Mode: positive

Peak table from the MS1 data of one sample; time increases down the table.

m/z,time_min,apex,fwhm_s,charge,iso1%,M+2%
560.405,8.06,1.8e4,5,1,33,-
522.391,8.06,1.7e4,5,-,-,-
544.372,8.06,6.9e3,6,-,-,-
564.441,8.08,5.4e4,3,1,26,6
641.133,8.08,9.5e3,2,1,48,34
701.557,8.08,5.6e4,17,1,43,-
586.420,8.09,3.1e4,3,1,29,-
767.549,8.09,8.4e3,8,-,-,-
796.583,8.09,6.9e3,3,-,-,-
395.222,8.09,2.8e4,3,1,21,38
728.580,8.10,1.2e4,6,-,-,-
753.525,8.10,7.2e3,4,-,-,-
546.392,8.13,7.1e4,3,1,26,-
568.375,8.13,2.9e4,3,1,28,-
450.291,8.14,8.3e3,73,1,22,-
339.182,8.14,1.3e4,4,1,19,33
301.076,8.14,7.5e3,13,1,21,-
846.532,8.14,6.6e3,12,1,36,-
766.563,8.15,7.2e4,3,1,34,-
768.580,8.15,6.9e4,3,1,31,-
754.533,8.15,6.0e4,3,1,28,-
752.521,8.15,6.0e4,3,1,30,-
804.839,8.15,5.1e4,3,1,8,4
788.577,8.15,4.8e4,2,-,-,-
493.313,8.15,4.4e4,50,1,23,-
537.341,8.15,4.1e4,13,1,25,5
850.552,8.15,3.6e4,3,1,36,13
814.569,8.15,3.5e4,3,1,38,27
265.253,8.15,3.4e4,3,1,17,-
581.367,8.15,3.2e4,10,1,29,-
808.873,8.15,3.0e4,3,1,6,-
783.074,8.15,2.8e4,3,1,9,-
725.830,8.15,2.4e4,2,1,8,-
794.592,8.15,2.4e4,3,1,25,75
856.579,8.15,2.3e4,3,1,37,23
625.392,8.15,2.2e4,15,1,32,8
872.536,8.15,2.1e4,4,1,44,15
789.559,8.15,1.9e4,2,-,-,-
820.524,8.15,1.9e4,19,1,37,-
380.209,8.15,1.9e4,4,1,24,39
836.608,8.15,1.5e4,3,-,-,-
854.562,8.15,1.5e4,3,1,38,-
745.477,8.15,1.4e4,3,-,-,-
740.531,8.15,1.3e4,3,-,-,-
742.548,8.15,1.3e4,4,1,28,-
876.566,8.15,1.2e4,4,1,38,-
802.534,8.15,1.2e4,3,-,-,-
783.214,8.15,9.9e3,2,-,-,-
764.546,8.15,9.2e3,3,1,33,-
749.515,8.15,8.7e3,2,-,-,-
793.559,8.15,8.3e3,3,-,-,-
610.414,8.15,7.0e3,2,-,-,-
283.261,8.15,6.5e3,3,-,-,-
750.533,8.15,6.2e3,9,-,-,-
449.289,8.15,3.9e4,67,-,-,-
405.261,8.15,2.4e4,76,-,-,-
792.584,8.15,2.0e4,8,-,-,-
681.576,8.15,1.0e4,3,1,42,-
857.578,8.15,8.6e3,3,1,62,-
651.566,8.18,6.9e3,4,1,40,-
789.621,8.19,1.1e4,14,-,-,-
788.606,8.20,3.4e4,10,-,-,-
612.436,8.20,1.5e4,4,1,32,10
383.204,8.20,1.1e4,22,-,-,-
590.455,8.20,3.2e4,3,1,31,8
310.312,8.22,2.9e4,3,1,21,-
357.137,8.22,7.9e3,75,-,-,-
285.297,8.23,6.8e3,4,-,-,-
473.300,8.23,2.5e4,3,1,21,-
451.318,8.23,2.2e4,3,1,22,-
494.566,8.24,7.9e3,4,1,38,-
236.073,8.26,6.3e3,15,-,-,-
359.241,8.29,6.8e3,61,-,-,-
354.285,8.30,8.0e3,51,-,-,-
279.092,8.30,1.9e4,3,-,-,-
568.424,8.30,1.5e4,3,1,42,10
229.142,8.30,8.7e3,9,-,-,-
568.429,8.31,1.7e4,3,1,37,9
166.105,8.31,6.3e3,24,-,-,-
788.610,8.36,1.9e4,14,-,-,-
341.305,8.37,1.1e4,3,1,20,-
279.092,8.38,1.7e4,2,-,-,-
425.214,8.38,7.5e3,39,1,25,-
633.149,8.39,1.1e4,2,1,50,36
371.101,8.39,7.8e3,3,1,31,22
355.070,8.39,7.2e3,3,-,-,-
217.104,8.39,7.0e3,58,-,-,-
708.492,8.39,7.5e3,12,-,-,-
522.598,8.44,1.1e4,4,-,-,-
708.503,8.45,9.5e3,12,1,51,13
663.453,8.45,1.4e4,13,-,-,-
732.553,8.46,4.3e4,21,1,36,-
688.534,8.48,1.8e4,4,-,-,-
693.491,8.48,9.0e3,4,1,35,10
689.546,8.48,8.9e3,5,1,28,-
644.509,8.50,2.2e4,4,1,37,8
279.096,8.51,5.2e4,2,-,-,-
332.332,8.51,1.8e4,2,-,-,-
393.218,8.51,9.4e3,2,-,-,-
316.933,8.51,9.0e3,2,-,-,-
280.095,8.51,6.5e3,3,-,-,-
649.462,8.51,1.4e4,4,1,35,10
605.437,8.52,2.5e4,3,1,30,-
600.482,8.52,2.2e4,3,1,34,6
561.412,8.52,3.0e4,3,1,29,7
556.455,8.52,2.0e4,3,1,27,-
261.130,8.52,6.7e3,26,-,-,-
512.428,8.52,6.4e3,4,1,30,-
517.387,8.53,2.0e4,4,1,27,6
473.361,8.53,6.4e3,4,-,-,-
391.283,8.59,4.8e4,4,1,22,8
279.092,8.59,1.3e4,21,1,18,-
149.023,8.59,1.1e4,4,-,-,-
413.474,8.59,8.8e3,2,-,-,-
217.104,8.62,6.4e3,32,-,-,-
229.139,8.63,7.3e3,3,-,-,-
759.570,8.66,3.9e4,35,-,-,-
234.040,8.66,2.0e4,150,-,-,-
459.300,8.67,6.9e3,3,1,28,-
550.628,8.67,6.7e3,5,1,43,11
229.142,8.74,6.3e3,5,-,-,-
405.256,8.83,6.9e3,3,-,-,-
312.325,8.84,9.0e3,4,1,21,-
332.333,9.00,1.9e4,2,-,-,-
312.326,9.00,9.7e3,2,-,-,-
280.097,9.00,7.9e3,2,-,-,-
783.566,9.01,6.3e3,51,-,-,-
149.931,9.15,1.6e4,83,-,-,-
147.931,9.23,1.7e4,84,-,-,-
279.092,9.44,7.0e3,12,1,23,-
209.202,9.50,2.5e4,1,-,-,-
338.344,9.50,1.4e4,1,-,-,-
393.210,9.50,1.2e4,2,-,-,-
77.038,9.50,1.2e4,3,-,-,-
316.930,9.50,8.8e3,1,-,-,-
167.994,9.50,8.7e3,1,-,-,-
140.998,9.50,7.5e3,1,-,-,-
279.092,9.56,7.4e3,7,1,20,-
217.104,9.63,7.8e3,29,-,-,-
810.595,9.69,8.2e3,54,-,-,-
758.560,9.80,6.2e3,3,-,-,-
279.092,9.87,6.5e3,4,-,-,-
279.095,10.00,5.6e4,1,-,-,-
393.210,10.00,1.1e4,3,-,-,-
310.312,10.00,1.1e4,2,-,-,-
167.995,10.00,9.2e3,2,-,-,-
141.001,10.00,8.1e3,1,-,-,-
362.903,10.00,8.0e3,2,-,-,-
359.241,10.01,6.5e3,56,-,-,-
261.130,10.01,8.0e3,54,-,-,-
217.104,10.03,8.6e3,27,-,-,-
123.092,10.07,1.2e4,145,-,-,-
261.133,10.09,7.9e3,3,-,-,-
217.107,10.13,8.5e3,2,-,-,-
558.483,10.15,1.1e4,5,1,34,9
518.493,10.16,9.8e3,4,1,41,11
261.133,10.18,7.3e3,3,-,-,-
429.373,10.21,5.7e4,4,1,40,10
138.103,10.50,8.2e3,88,-,-,-
338.342,10.50,1.2e4,2,-,-,-
310.312,10.50,1.0e4,2,-,-,-
111.092,10.51,1.2e4,77,1,10,-
124.202,10.52,9.1e3,4,-,-,-
97.076,10.53,8.6e3,4,-,-,-
102.128,10.56,2.8e4,6,1,6,-
236.073,10.57,1.2e4,4,-,-,-
413.266,10.58,3.9e4,2,1,22,-
147.104,10.58,3.4e4,1,-,-,-
361.235,10.58,1.7e4,3,1,22,-
149.931,10.58,1.3e4,2,-,-,-
185.115,10.58,8.4e3,3,-,-,-
218.151,10.58,7.4e3,4,-,-,-
537.339,10.58,7.3e4,2,1,23,4
493.312,10.58,7.2e4,3,1,23,4
581.366,10.58,6.2e4,2,1,27,-
449.287,10.58,5.5e4,3,1,21,4
625.390,10.58,4.3e4,2,1,32,6
405.261,10.58,4.1e4,2,1,21,-
165.114,10.58,2.9e4,2,-,-,-
669.417,10.58,2.6e4,2,-,-,-
158.964,10.58,2.5e4,3,-,-,-
106.059,10.58,2.4e4,1,-,-,-
125.085,10.58,2.2e4,146,-,-,-
359.239,10.58,1.5e4,3,1,17,-
121.966,10.58,1.3e4,2,-,-,-
713.443,10.58,1.3e4,2,-,-,-
229.142,10.58,1.1e4,3,-,-,-
148.087,10.58,1.1e4,3,-,-,-
532.382,10.58,7.4e3,4,1,29,-
301.076,10.58,6.5e3,3,1,20,-
189.113,10.58,6.4e3,3,-,-,-
576.409,10.59,9.7e3,3,-,-,-
610.183,10.59,7.8e3,2,1,59,41
620.437,10.59,7.3e3,2,1,29,-
110.071,10.59,6.5e3,147,-,-,-
741.530,10.59,5.0e4,1,-,-,-
900.564,10.59,4.6e4,1,-,-,-
349.183,10.59,4.5e4,2,1,14,-
723.488,10.59,4.0e4,2,-,-,-
822.528,10.59,4.0e4,2,1,27,-
